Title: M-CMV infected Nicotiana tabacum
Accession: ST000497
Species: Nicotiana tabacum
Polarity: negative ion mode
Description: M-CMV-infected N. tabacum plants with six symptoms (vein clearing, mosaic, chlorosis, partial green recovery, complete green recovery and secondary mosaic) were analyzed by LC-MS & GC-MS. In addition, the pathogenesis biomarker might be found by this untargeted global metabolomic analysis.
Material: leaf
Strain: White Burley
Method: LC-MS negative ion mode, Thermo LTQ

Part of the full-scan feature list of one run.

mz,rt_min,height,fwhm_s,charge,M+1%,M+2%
654.5,5.06,7.2e2,6,-,-,-
523.3,5.07,4.6e3,2,1,36,-
845.5,5.07,3.3e3,4,-,-,-
287.4,5.07,2.9e3,2,-,-,-
350.7,5.07,1.4e3,3,-,-,-
280.3,5.07,2.8e3,3,-,-,-
424.3,5.07,1.8e3,5,-,-,-
420.4,5.07,1.3e3,5,-,-,-
499.2,5.07,1.0e3,10,-,-,-
414.4,5.07,8.3e2,8,-,-,-
551.2,5.08,1.9e3,2,-,-,-
481.3,5.08,1.8e3,4,-,-,-
409.1,5.08,1.6e3,2,-,-,-
591.4,5.08,1.1e3,7,-,-,-
388.5,5.08,9.8e2,6,-,-,-
593.2,5.09,3.2e3,3,-,-,-
627.4,5.09,1.2e3,7,-,-,-
611.5,5.09,1.0e3,10,-,-,-
930.9,5.09,9.1e2,6,-,-,-
509.3,5.09,7.0e2,5,-,-,-
566.3,5.09,7.0e2,7,-,-,-
689.5,5.09,7.0e2,3,-,-,-
711.6,5.09,7.0e2,10,-,-,-
754.5,5.09,6.7e2,2,-,-,-
637.3,5.09,6.6e2,6,-,-,-
697.1,5.10,4.6e3,2,-,-,-
579.4,5.10,2.1e3,4,-,-,-
727.2,5.10,1.1e3,3,-,-,-
649.6,5.10,9.2e2,4,-,-,-
543.2,5.10,7.3e2,11,-,-,-
316.3,5.11,5.4e3,2,-,-,-
243.1,5.11,3.4e3,13,-,-,-
254.5,5.11,2.9e3,17,-,-,-
419.3,5.11,2.8e3,4,-,-,-
791.5,5.11,2.8e3,4,1,45,22
579.1,5.11,2.7e3,2,-,-,-
396.3,5.11,1.5e3,3,-,-,-
408.3,5.11,1.3e3,4,-,-,-
546.5,5.11,9.6e2,11,-,-,-
471.4,5.11,8.9e2,4,-,-,-
875.5,5.11,8.9e2,3,1,66,-
341.3,5.12,3.2e3,8,-,-,-
397.2,5.12,3.1e3,11,-,-,-
632.8,5.12,1.2e3,3,-,-,-
370.4,5.12,1.2e3,13,-,-,-
440.6,5.12,1.2e3,14,-,-,-
350.3,5.12,1.2e3,7,-,-,-
708.7,5.12,8.5e2,3,-,-,-
623.1,5.12,8.2e2,14,-,-,-
595.4,5.12,7.5e2,3,-,-,-
737.4,5.12,6.7e2,3,-,-,-
109.0,5.12,3.3e3,69,-,-,-
501.5,5.12,1.6e3,3,-,-,-
583.4,5.12,1.2e3,3,-,-,-
502.5,5.12,1.1e3,4,-,-,-
475.4,5.12,9.9e2,4,-,-,-
426.4,5.12,9.6e2,10,-,-,-
441.4,5.12,8.4e2,4,-,-,-
196.2,5.12,8.0e2,13,-,-,-
430.2,5.12,7.6e2,7,-,-,-
229.1,5.13,4.2e3,15,-,-,-
322.3,5.13,3.9e3,2,-,-,-
237.2,5.13,2.7e3,2,1,26,-
662.6,5.13,1.0e3,10,-,-,-
586.2,5.13,9.5e2,2,-,-,-
943.0,5.13,7.3e2,4,-,-,-
375.2,5.14,2.4e3,3,-,-,-
377.2,5.14,2.2e3,4,-,-,-
376.5,5.14,2.1e3,9,-,-,-
442.6,5.14,1.0e3,4,-,-,-
262.3,5.14,1.0e3,7,-,-,-
585.1,5.14,9.7e2,3,-,-,-
609.6,5.14,8.5e2,3,-,-,-
739.4,5.14,8.0e2,5,-,-,-
261.2,5.14,7.8e2,7,-,-,-
274.3,5.14,7.2e2,9,-,-,-
621.2,5.14,4.8e3,3,1,34,-
619.0,5.14,4.4e3,5,-,-,-
338.5,5.14,3.4e3,3,-,-,-
206.3,5.14,3.4e3,2,-,-,-
620.5,5.14,2.3e3,4,-,-,-
698.1,5.14,1.7e3,11,-,-,-
624.6,5.14,1.4e3,3,-,-,-
463.4,5.14,1.0e3,18,-,-,-
715.5,5.14,1.0e3,9,-,-,-
681.4,5.14,8.5e2,6,-,-,-
487.4,5.14,8.1e2,10,-,-,-
683.5,5.14,6.8e2,3,-,-,-
288.2,5.15,4.1e3,2,-,-,-
289.3,5.15,1.8e3,3,-,-,-
824.8,5.15,1.5e3,13,-,-,-
613.2,5.15,1.5e3,2,-,-,-
406.5,5.15,1.2e3,10,-,-,-
230.1,5.15,1.2e3,14,-,-,-
380.3,5.15,1.1e3,10,-,-,-
472.8,5.15,1.0e3,5,-,-,-
478.5,5.15,8.9e2,9,-,-,-
443.2,5.16,2.7e3,2,-,-,-
378.3,5.16,2.2e3,6,-,-,-
421.4,5.16,1.8e3,5,-,-,-
929.0,5.16,1.6e3,8,-,-,-
467.4,5.16,1.3e3,4,-,-,-
388.9,5.16,1.2e3,9,-,-,-
479.3,5.16,1.2e3,3,-,-,-
631.4,5.16,1.2e3,5,-,-,-
695.5,5.16,1.2e3,3,-,-,-
439.7,5.16,1.1e3,5,-,-,-
432.4,5.16,8.6e2,4,-,-,-
192.2,5.16,7.8e2,13,-,-,-
958.0,5.16,7.4e2,5,-,-,-
249.2,5.17,3.7e3,2,-,-,-
483.3,5.17,2.8e3,4,-,-,-
551.1,5.17,2.3e3,2,1,25,20
342.3,5.17,2.0e3,3,-,-,-
392.3,5.17,1.8e3,9,-,-,-
449.3,5.17,9.8e2,2,-,-,-
530.5,5.17,8.8e2,4,-,-,-
422.6,5.17,8.8e2,5,-,-,-
495.3,5.17,8.1e2,6,-,-,-
857.4,5.17,6.7e2,9,-,-,-
485.4,5.18,1.7e3,4,-,-,-
350.6,5.18,1.5e3,3,-,-,-
665.4,5.18,1.2e3,4,-,-,-
821.4,5.18,1.1e3,13,-,-,-
883.1,5.18,9.5e2,5,-,-,-
224.3,5.18,8.1e2,10,-,-,-
355.3,5.18,3.1e3,3,-,-,-
268.3,5.18,2.2e3,3,-,-,-
393.6,5.18,1.5e3,4,-,-,-
425.4,5.18,1.2e3,8,-,-,-
971.9,5.18,9.5e2,2,-,-,-
951.4,5.18,9.1e2,4,-,-,-
615.3,5.18,8.8e2,7,-,-,-
804.5,5.18,7.8e2,12,-,-,-
966.3,5.18,6.9e2,3,-,-,-
799.3,5.18,6.7e2,5,-,-,-
819.3,5.19,3.0e3,4,-,-,-
613.5,5.19,2.4e3,2,1,32,-
363.2,5.19,1.9e3,8,-,-,-
523.6,5.19,1.6e3,2,-,-,-
689.4,5.19,1.3e3,11,-,-,-
651.6,5.19,9.6e2,2,-,-,-
468.7,5.19,8.1e2,4,-,-,-
921.6,5.20,3.1e3,2,1,52,-
691.5,5.20,2.5e3,7,1,61,-
111.0,5.20,2.4e3,5,-,-,-
805.4,5.20,1.3e3,13,-,-,-
440.9,5.20,1.1e3,3,-,-,-
696.4,5.20,1.0e3,4,-,-,-
627.5,5.20,9.5e2,4,-,-,-
258.4,5.20,9.2e2,5,-,-,-
698.4,5.20,8.1e2,4,-,-,-
142.1,5.20,7.9e2,18,-,-,-
535.4,5.20,7.6e2,4,-,-,-
455.6,5.21,5.8e3,2,-,-,-
458.0,5.21,5.5e3,2,-,-,-
693.5,5.21,3.9e3,10,-,-,-
414.0,5.21,3.8e3,2,-,-,-
301.3,5.21,2.7e3,5,1,31,-
888.3,5.21,1.8e3,6,-,-,-
489.4,5.21,1.8e3,2,-,-,-
727.6,5.21,1.6e3,3,1,65,-
871.3,5.21,1.5e3,7,-,-,-
465.5,5.21,1.4e3,3,-,-,-
474.6,5.21,1.3e3,3,-,-,-
824.0,5.21,1.2e3,4,-,-,-
453.5,5.21,9.8e2,7,-,-,-
482.5,5.21,8.7e2,5,-,-,-
408.9,5.21,7.9e2,4,-,-,-
549.4,5.21,6.6e2,7,-,-,-
691.3,5.22,3.8e3,4,-,-,-
383.3,5.22,3.8e3,3,-,-,-
290.4,5.22,1.8e3,2,-,-,-
612.7,5.22,1.7e3,2,-,-,-
513.3,5.22,1.5e3,5,-,-,-
745.6,5.22,1.3e3,5,-,-,-
783.6,5.22,9.0e2,7,-,-,-
856.6,5.22,7.6e2,6,-,-,-
178.4,5.22,2.9e3,5,-,-,-
697.6,5.22,1.8e3,2,-,-,-
883.6,5.22,1.2e3,8,-,-,-
660.7,5.22,1.2e3,4,-,-,-
798.7,5.22,6.7e2,5,-,-,-
120.3,5.23,2.1e3,4,-,-,-
651.2,5.23,1.2e3,4,-,-,-
176.2,5.23,1.1e3,9,-,-,-
625.3,5.23,9.9e2,3,-,-,-
240.2,5.23,8.8e2,2,-,-,-
690.4,5.23,7.7e2,4,-,-,-
596.5,5.24,5.6e3,1,-,-,-
551.3,5.24,3.5e3,2,-,-,-
657.2,5.24,2.9e3,2,-,-,-
537.3,5.24,2.4e3,2,-,-,-
211.2,5.24,2.1e3,12,-,-,-
870.1,5.24,1.7e3,6,-,-,-
684.4,5.24,1.5e3,4,-,-,-
888.1,5.24,1.4e3,4,-,-,-
685.4,5.24,1.3e3,4,-,-,-
953.1,5.24,1.3e3,4,-,-,-
259.2,5.24,1.2e3,18,-,-,-
